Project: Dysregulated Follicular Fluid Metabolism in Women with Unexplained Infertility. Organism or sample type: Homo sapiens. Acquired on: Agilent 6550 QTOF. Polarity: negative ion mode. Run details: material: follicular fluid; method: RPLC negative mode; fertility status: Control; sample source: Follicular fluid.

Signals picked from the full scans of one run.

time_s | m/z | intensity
85 | 356.9903 | 1.8e3
85 | 315.0043 | 1.4e3
85 | 203.0774 | 1.2e3
85 | 137.0216 | 1.0e3
85 | 178.0457 | 9.4e2
85 | 351.8388 | 7.7e2
85 | 414.9951 | 6.8e2
88 | 236.8509 | 3.1e3
88 | 176.8947 | 3.0e3
88 | 277.8152 | 2.4e3
88 | 292.8099 | 1.9e3
88 | 181.8324 | 1.8e3
88 | 318.8255 | 1.2e3
88 | 306.9413 | 7.8e2
88 | 296.8015 | 7.3e2
88 | 142.9365 | 6.7e2
88 | 138.9166 | 6.5e2
88 | 184.9162 | 4.6e2
90 | 260.8670 | 4.2e3
90 | 294.8098 | 1.5e3
90 | 168.0266 | 1.5e3
90 | 146.0789 | 1.3e3
90 | 213.0157 | 9.8e2
90 | 361.0038 | 9.2e2
90 | 118.9382 | 8.0e2
90 | 380.8100 | 6.5e2
90 | 220.8843 | 5.4e2
90 | 244.8104 | 5.1e2
90 | 232.9229 | 5.0e2
91 | 187.0925 | 2.1e3
91 | 103.9167 | 8.1e2
91 | 305.0404 | 7.7e2
91 | 212.8642 | 7.4e2
91 | 274.8916 | 7.3e2
91 | 254.8490 | 7.3e2
91 | 230.9806 | 6.2e2
91 | 161.0215 | 6.1e2
91 | 246.8050 | 4.1e2
91 | 444.9763 | 3.8e2
93 | 216.9020 | 3.2e3
93 | 186.8511 | 3.0e3
93 | 179.8361 | 1.8e3
93 | 228.8377 | 1.8e3
93 | 200.7997 | 1.7e3
93 | 163.8352 | 1.3e3
93 | 177.8398 | 8.6e2
93 | 252.9111 | 8.4e2
93 | 201.1038 | 7.5e2
93 | 296.8430 | 6.7e2
93 | 246.0484 | 5.9e2
93 | 304.7644 | 3.7e2
93 | 196.8790 | 3.7e2
94 | 171.0984 | 3.7e2
96 | 188.8487 | 1.4e3
96 | 223.8332 | 1.0e3
96 | 312.8121 | 5.9e2
96 | 146.9820 | 4.5e2
96 | 234.9279 | 4.4e2
96 | 206.8569 | 3.6e2
97 | 245.0488 | 2.8e3
97 | 228.8347 | 1.5e3
97 | 172.8333 | 8.9e2
97 | 125.8694 | 8.6e2
97 | 336.8510 | 6.3e2
97 | 140.9140 | 6.3e2
97 | 286.7967 | 6.2e2
97 | 213.9590 | 5.2e2
97 | 218.9021 | 5.0e2
97 | 180.9041 | 4.3e2
97 | 265.8446 | 4.3e2
99 | 220.8457 | 1.0e3
99 | 159.8527 | 8.0e2
99 | 155.8625 | 7.7e2
99 | 172.9249 | 5.9e2
99 | 190.8496 | 5.1e2
99 | 208.9297 | 3.6e2
100 | 114.9305 | 6.3e2
100 | 187.8668 | 4.9e2
100 | 178.9733 | 3.7e2
101 | 170.8775 | 3.3e3
101 | 172.8759 | 1.4e3
101 | 117.9243 | 1.3e3
101 | 127.8666 | 6.8e2
101 | 283.2564 | 6.4e2
101 | 288.7943 | 6.0e2
101 | 165.8336 | 5.2e2
101 | 185.1142 | 4.9e2
101 | 228.9573 | 3.8e2
101 | 162.0165 | 3.3e2
101 | 270.9026 | 3.0e2
102 | 245.0444 | 2.0e3
102 | 143.8602 | 8.4e2
102 | 158.8889 | 6.1e2
102 | 262.7798 | 4.8e2
102 | 236.9921 | 3.9e2
104 | 268.7941 | 7.6e2
104 | 264.7773 | 4.7e2
104 | 314.8085 | 2.8e2
105 | 124.8875 | 6.9e2
105 | 203.0798 | 6.3e2
106 | 208.8530 | 6.0e2
106 | 159.8738 | 5.2e2
106 | 294.9984 | 4.5e2
106 | 254.9815 | 3.7e2
107 | 230.8335 | 9.2e2
107 | 238.0897 | 7.8e2
107 | 236.9073 | 6.9e2
108 | 202.7966 | 6.4e2
108 | 166.9175 | 5.0e2
108 | 232.8319 | 4.4e2
108 | 279.8507 | 4.3e2
108 | 180.9070 | 4.2e2
108 | 116.9932 | 3.5e2
109 | 207.8311 | 1.9e3
109 | 172.8360 | 1.1e3
109 | 274.8226 | 3.3e2
111 | 215.8635 | 4.0e2
111 | 162.0162 | 4.0e2
111 | 181.8929 | 3.7e2
112 | 126.8769 | 5.9e2
115 | 143.8837 | 6.1e2
115 | 132.8653 | 5.5e2
115 | 230.9530 | 4.8e2
115 | 212.8350 | 4.7e2
115 | 121.0258 | 4.6e2
115 | 256.8161 | 4.4e2
116 | 222.8417 | 6.4e2
117 | 315.8264 | 5.2e2
117 | 549.1643 | 4.5e2
117 | 154.9558 | 4.1e2
117 | 195.0465 | 3.9e2
118 | 302.0937 | 3.9e3
118 | 174.9178 | 8.6e2
118 | 467.9354 | 5.9e2
118 | 118.9243 | 4.4e2
118 | 160.9116 | 3.6e2
118 | 137.0218 | 3.5e2
119 | 354.0551 | 2.7e3
119 | 141.8647 | 1.1e3
119 | 172.8395 | 1.1e3
119 | 352.0219 | 7.7e2
119 | 143.8615 | 7.5e2
119 | 154.9449 | 7.2e2
119 | 370.0795 | 6.0e2
119 | 182.9511 | 6.0e2
119 | 217.8445 | 5.9e2
119 | 607.1250 | 4.6e2
119 | 300.0316 | 3.9e2
119 | 286.9823 | 3.7e2
122 | 198.8022 | 3.3e3
122 | 350.0230 | 1.4e3
122 | 168.0385 | 1.4e3
122 | 152.9913 | 6.3e2
122 | 407.9815 | 6.1e2
124 | 134.8668 | 5.0e2
124 | 102.9532 | 4.9e2
124 | 465.9408 | 3.9e2
124 | 131.8851 | 3.5e2
126 | 196.8056 | 2.8e3
126 | 134.8899 | 1.3e3
126 | 255.2275 | 1.0e3
126 | 191.0158 | 4.5e2
126 | 187.8678 | 4.1e2
126 | 215.0286 | 3.8e2
127 | 230.8396 | 4.6e2
127 | 266.7938 | 4.5e2
128 | 159.8550 | 7.7e2
128 | 356.9890 | 6.1e2
128 | 172.9537 | 6.1e2
128 | 181.8933 | 3.7e2
128 | 154.9899 | 3.5e2
129 | 163.8369 | 1.4e3
129 | 136.8875 | 6.1e2
129 | 218.9271 | 5.1e2
129 | 174.8810 | 3.5e2
129 | 132.9186 | 3.5e2
129 | 296.9019 | 3.0e2
130 | 200.9167 | 6.0e2
130 | 116.9924 | 5.0e2
130 | 358.9855 | 4.1e2
130 | 335.0358 | 4.0e2
130 | 246.0913 | 3.7e2
131 | 161.8399 | 1.4e3
131 | 280.9789 | 5.2e2
131 | 210.8955 | 4.7e2
131 | 246.9220 | 3.8e2
132 | 179.8371 | 8.8e2
132 | 228.8383 | 8.5e2
132 | 110.9042 | 5.1e2
132 | 266.9825 | 3.7e2
134 | 170.8476 | 6.1e2
134 | 167.0165 | 5.5e2
134 | 188.8513 | 4.9e2
134 | 214.0203 | 3.7e2
134 | 203.0788 | 3.1e2
135 | 229.0485 | 9.5e2
136 | 158.8890 | 6.5e2
136 | 262.7776 | 6.3e2
136 | 127.0005 | 2.6e2
138 | 114.9309 | 5.4e2
